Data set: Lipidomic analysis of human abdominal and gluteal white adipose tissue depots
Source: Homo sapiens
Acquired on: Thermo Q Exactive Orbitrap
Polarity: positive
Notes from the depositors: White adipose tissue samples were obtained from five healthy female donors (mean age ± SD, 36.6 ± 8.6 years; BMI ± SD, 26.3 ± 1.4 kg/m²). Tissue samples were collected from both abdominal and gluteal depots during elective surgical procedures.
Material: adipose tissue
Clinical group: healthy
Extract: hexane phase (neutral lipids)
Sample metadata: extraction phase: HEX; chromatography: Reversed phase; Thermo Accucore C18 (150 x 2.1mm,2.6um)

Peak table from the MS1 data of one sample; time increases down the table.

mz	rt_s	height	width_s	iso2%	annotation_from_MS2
545.4577	1113	2.6e6	26	-
467.4103	1113	2.1e6	24	-
827.7092	1113	2.0e6	34	-
740.6774	1116	1.2e8	13	14
870.8695	1116	2.4e6	29	-
599.5031	1116	1.7e6	18	-
853.7331	1116	1.6e6	21	-
870.7554	1118	1.1e9	37	19	TG 52:5, C55H96O6 [M+NH4]+
875.7099	1118	3.1e7	39	-	C55H96O6 [M+Na]+
745.6319	1118	3.4e6	13	-
945.7769	1118	1.8e6	10	-
914.7818	1121	2.4e6	29	-
587.5542	1121	1.7e6	13	-
896.7707	1126	1.0e9	21	21	TG 54:6, C57H98O6 [M+NH4]+
901.7255	1126	3.1e7	21	19	C57H98O6 [M+Na]+
917.7021	1126	4.3e6	34	-
969.7186	1126	1.7e6	18	-
946.7863	1131	3.3e7	18	-
908.7715	1131	6.6e6	36	-	TG 55:7, C58H98O6 [M+NH4]+
888.7666	1131	3.6e6	18	-	C55H98O7 [M+NH4]+
972.8002	1134	3.9e6	23	-	TG 60:10, C63H102O6 [M+NH4]+
871.8288	1134	2.5e6	10	-
806.7247	1136	2.3e8	23	16	TG 47:2, C50H92O6 [M+NH4]+
868.7398	1136	2.4e7	13	-	TG 52:6, C55H94O6 [M+NH4]+
811.6803	1136	9.5e6	23	16	C50H92O6 [M+Na]+
891.6862	1136	4.5e6	39	-
943.7004	1136	1.9e6	37	-
920.7707	1139	9.5e7	16	-
925.7251	1139	3.4e6	16	-
832.7403	1142	3.1e8	21	17	TG 49:3, C52H94O6 [M+NH4]+
780.7089	1142	1.1e8	16	16	TG 45:1, C48H90O6 [M+NH4]+
837.6948	1142	1.2e7	18	16
785.6630	1142	4.5e6	16	19	C48H90NaO6+
853.6675	1142	2.1e6	16	-	C52H94KO6+
884.7709	1144	1.1e8	18	21
900.7902	1144	8.6e6	16	-
912.7626	1144	3.3e6	13	-
904.7381	1144	1.7e6	31	-
804.7793	1144	1.6e6	13	-
889.7271	1147	4.7e6	18	19
858.7557	1149	2.1e8	29	19	TG 51:4, C54H96O6 [M+NH4]+
754.6930	1149	3.1e7	10	14	TG 43:0, C46H88O6 [M+NH4]+
863.7109	1149	9.8e6	23	17	C54H96O6 [M+Na]+
953.7544	1149	2.9e6	13	-
922.7863	1152	4.1e8	16	23	TG 56:7, C59H100O6 [M+NH4]+
948.8016	1152	8.2e7	13	26
927.7413	1152	1.5e7	16	24	C59H100O6 [M+Na]+
910.7864	1152	9.4e6	21	25	TG 55:6, C58H100O6 [M+NH4]+
934.7870	1152	4.2e6	13	-	TG 57:8, C60H100O6 [M+NH4]+
943.7162	1152	2.4e6	10	-
974.8160	1152	2.2e6	39	-	TG 60:9, C63H104O6 [M+NH4]+
923.8851	1152	1.6e6	13	-
919.6964	1155	2.9e6	10	-
851.7101	1157	5.0e7	16	18	C53H96O6 [M+Na]+
846.8409	1157	1.6e7	16	-
846.6717	1157	1.4e7	31	-
846.6888	1157	1.3e7	31	-
846.8240	1157	7.7e6	16	-
867.6824	1157	5.3e6	13	24
846.6471	1157	5.2e6	29	-
846.7560	1160	2.3e9	31	18	TG 50:3, C53H96O6 [M+NH4]+
575.5042	1160	9.9e6	18	12
547.4732	1160	8.5e6	24	-	C35H63O4+
820.7404	1165	1.2e9	31	17	TG 48:2, C51H94O6 [M+NH4]+
825.6950	1165	1.5e7	18	-	C51H94O6 [M+Na]+
872.8595	1165	1.4e7	39	-
872.7009	1165	9.7e6	39	-
873.8449	1165	5.7e6	39	-
873.8883	1165	3.1e6	39	-
872.9097	1165	2.8e6	37	-
841.6662	1165	2.0e6	16	-
820.6601	1168	7.9e6	16	-
820.6759	1168	6.8e6	16	-
521.4576	1170	5.7e6	24	-	C33H62O5 [M+H-H2O]+
601.5189	1170	4.1e6	21	-	C39H70O5 [M+H-H2O]+
577.5206	1170	1.7e6	39	-
549.4886	1173	6.7e6	21	-	C35H66O5 [M+H-H2O]+
898.8601	1173	6.0e6	24	-
829.7276	1173	3.3e6	26	-	C53H97O6+
898.9052	1173	3.0e6	21	-
794.6477	1173	2.5e6	16	-
881.7597	1173	2.0e6	26	-
898.7860	1176	1.3e9	26	20	TG 54:5, C57H100O6 [M+NH4]+
794.7246	1176	4.1e8	18	16
799.6781	1176	5.6e6	26	-
573.4888	1176	4.3e6	24	-
903.7417	1178	1.3e7	39	-	C57H100O6 [M+Na]+
882.7592	1181	1.9e6	29	-
523.4735	1184	4.3e6	18	-	C33H64O5 [M+H-H2O]+
856.7509	1184	3.1e6	18	-
599.5051	1184	3.1e6	21	-
495.4413	1184	1.7e6	26	-	C31H60O5 [M+H-H2O]+
872.7713	1186	2.0e9	24	20
768.7088	1186	1.3e8	16	14
948.8021	1186	2.4e7	18	-
904.7453	1186	8.0e6	39	-
910.7874	1186	7.9e6	37	-	TG 55:6, C58H100O6 [M+NH4]+
855.7424	1186	3.1e6	24	-
874.8666	1186	2.3e6	26	-
773.6676	1186	2.3e6	16	-
